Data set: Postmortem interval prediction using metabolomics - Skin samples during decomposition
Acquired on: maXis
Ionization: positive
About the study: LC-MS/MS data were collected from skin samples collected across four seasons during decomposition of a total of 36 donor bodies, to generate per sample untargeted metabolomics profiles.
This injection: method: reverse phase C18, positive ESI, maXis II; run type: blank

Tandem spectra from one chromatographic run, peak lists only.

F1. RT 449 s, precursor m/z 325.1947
127.143 = 49, 138.977 = 100, 189.166 = 33, 191.180 = 24, 200.107 = 20, 229.044 = 36, 231.134 = 76, 247.152 = 56, 248.195 = 53, 265.109 = 45, 282.295 = 47, 283.266 = 61, 312.212 = 48, 323.204 = 71

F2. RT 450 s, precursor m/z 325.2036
95.087 = 21, 115.078 = 17, 143.099 = 15, 153.993 = 17, 167.133 = 12, 171.874 = 6, 209.020 = 6, 233.235 = 19, 238.020 = 15, 251.199 = 13, 265.095 = 11, 265.186 = 22, 279.190 = 14, 283.241 = 18, 284.935 = 6, 323.205 = 17, 323.299 = 12, 325.199 = 100

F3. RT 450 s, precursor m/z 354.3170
103.073 = 12, 113.076 = 32, 153.108 = 26, 241.072 = 32, 251.182 = 20, 264.271 = 21, 280.211 = 35, 289.250 = 26, 313.296 = 65, 331.259 = 80, 331.301 = 100, 332.309 = 99, 336.250 = 33, 339.964 = 8, 352.207 = 32

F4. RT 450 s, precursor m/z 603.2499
120.970 = 9, 155.030 = 17, 168.141 = 5, 217.081 = 12, 258.849 = 7, 261.110 = 47, 262.108 = 26, 271.091 = 5, 277.207 = 10, 291.117 = 12, 308.213 = 4, 315.103 = 8, 319.166 = 7, 335.266 = 11, 337.026 = 8, 337.112 = 35, 338.112 = 15, 339.239 = 11, 365.128 = 100, 365.727 = 5, 366.137 = 16, 367.105 = 4, 367.131 = 11, 411.156 = 6, 436.523 = 7, 457.326 = 11, 489.167 = 13, 601.314 = 27

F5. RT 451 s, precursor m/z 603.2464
116.992 = 10, 260.046 = 10, 261.069 = 14, 261.111 = 28, 262.131 = 9, 268.967 = 7, 289.145 = 19, 290.147 = 7, 337.092 = 13, 365.141 = 100, 366.103 = 14, 366.142 = 14, 368.407 = 5, 385.200 = 4, 391.240 = 7, 396.066 = 4, 402.334 = 6, 431.290 = 6, 432.126 = 4, 434.131 = 5, 448.080 = 7, 547.267 = 9, 548.323 = 5, 559.195 = 8, 565.189 = 17, 569.293 = 6, 601.214 = 6, 601.279 = 6

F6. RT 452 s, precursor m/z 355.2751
85.103 = 26, 111.060 = 34, 113.077 = 33, 137.141 = 33, 181.202 = 31, 214.060 = 19, 231.068 = 28, 233.021 = 17, 251.273 = 22, 253.263 = 23, 313.275 = 18, 313.299 = 14, 314.171 = 17, 314.274 = 15, 331.308 = 67, 332.298 = 100, 333.303 = 5, 337.245 = 21, 349.325 = 44, 353.259 = 19

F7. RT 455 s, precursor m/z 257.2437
89.058 = 51, 111.086 = 68, 125.075 = 33, 163.076 = 100, 192.131 = 59, 214.189 = 42, 217.084 = 44, 239.117 = 50, 240.200 = 37

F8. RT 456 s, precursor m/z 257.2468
139.099 = 29, 163.079 = 32, 165.102 = 35, 173.150 = 94, 177.163 = 46, 179.004 = 11, 187.160 = 15, 197.227 = 53, 201.177 = 34, 215.189 = 52, 217.191 = 31, 218.021 = 34, 239.128 = 100, 255.246 = 24

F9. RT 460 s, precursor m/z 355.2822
99.058 = 14, 99.069 = 15, 131.083 = 17, 183.184 = 7, 217.066 = 14, 218.919 = 15, 230.134 = 14, 261.030 = 12, 266.930 = 5, 281.001 = 11, 313.278 = 20, 321.310 = 14, 322.215 = 11, 331.305 = 42, 332.228 = 6, 332.305 = 25, 335.130 = 12, 337.292 = 15, 349.296 = 13, 353.242 = 14, 353.275 = 17, 355.279 = 100

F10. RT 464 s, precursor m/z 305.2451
156.108 = 49, 246.028 = 100, 270.249 = 65, 289.120 = 78

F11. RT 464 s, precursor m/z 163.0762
95.085 = 51, 105.012 = 65, 105.030 = 100, 121.064 = 34, 126.973 = 14

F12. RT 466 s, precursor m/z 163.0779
105.008 = 9, 105.032 = 24, 105.071 = 15, 163.074 = 100
